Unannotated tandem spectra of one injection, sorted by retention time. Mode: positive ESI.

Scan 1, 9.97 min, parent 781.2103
**Large (over 25%)** 80.9474; 223.0621; 224.0631; 285.0145; 301.0649; 355.0708; 356.0709; 357.0677; 358.0675; 371.1048; 373.0943; 429.0940; 430.0874; 431.0890

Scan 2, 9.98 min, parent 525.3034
**Large (over 25%)** 522.5969; 523.5999
**Small (up to 25%)** 209.0811; 223.0910; 265.1023; 295.1575; 311.1404; 335.1861; 523.2355; 523.2892

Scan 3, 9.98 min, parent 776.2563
**Large (over 25%)** 223.0638; 281.0502; 299.0630; 355.0713; 356.0694; 371.0999
**Small (up to 25%)** 297.0829; 341.0176; 357.0656; 359.0261; 372.1003; 373.0999; 429.0868; 445.1211

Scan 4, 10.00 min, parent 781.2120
**Large (over 25%)** 223.0650; 299.0654; 300.0624; 355.0695; 356.0687; 357.0669; 359.0303; 360.0309; 371.1006; 372.1027; 373.0971; 430.0871
**Small (up to 25%)** 73.0465; 297.0805

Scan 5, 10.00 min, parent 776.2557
**Large (over 25%)** 223.0661; 355.0708; 356.0678; 359.0261; 371.1021; 429.0886
**Small (up to 25%)** 281.0514; 297.0811; 299.0623; 341.0148; 357.0677; 372.1024; 430.0876; 445.1192

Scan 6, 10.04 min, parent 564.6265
**Large (over 25%)** 282.2792; 312.3261; 522.5920
**Small (up to 25%)** 281.2920; 283.2862; 299.3009; 310.3133; 311.3146; 313.3315; 327.3391; 523.6010

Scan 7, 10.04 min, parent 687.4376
**Large (over 25%)** 685.4375
**Small (up to 25%)** 123.0429; 184.8916; 223.0998; 353.1723; 685.2862; 685.3526

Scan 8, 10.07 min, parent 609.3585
**Large (over 25%)** 121.0651; 282.8179; 607.3267
**Small (up to 25%)** 251.1215; 439.2246

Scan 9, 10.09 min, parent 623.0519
**Large (over 25%)** 477.9886; 540.0050; 558.0172
**Small (up to 25%)** 331.9560; 351.9604; 353.9562; 393.9706; 413.9781; 415.9722; 455.9897; 475.9931; 478.9919; 541.0088; 559.0172

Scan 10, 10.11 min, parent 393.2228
**Large (over 25%)** 184.8922; 223.0967; 391.2039
**Small (up to 25%)** 193.0852; 305.1803

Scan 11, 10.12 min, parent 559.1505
**Large (over 25%)** 107.9666; 123.0434; 312.3316; 335.1876; 348.1746; 503.2567; 556.5683; 557.4844

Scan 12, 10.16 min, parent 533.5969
**Large (over 25%)** 95.0859; 121.1002; 177.1290; 254.2835; 281.2946; 282.2795; 284.3345; 307.1115; 363.1701; 473.2822; 531.3162; 531.3569

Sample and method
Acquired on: maXis
This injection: run type: blank
Study: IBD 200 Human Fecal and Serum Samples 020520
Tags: human, fecal, IBD
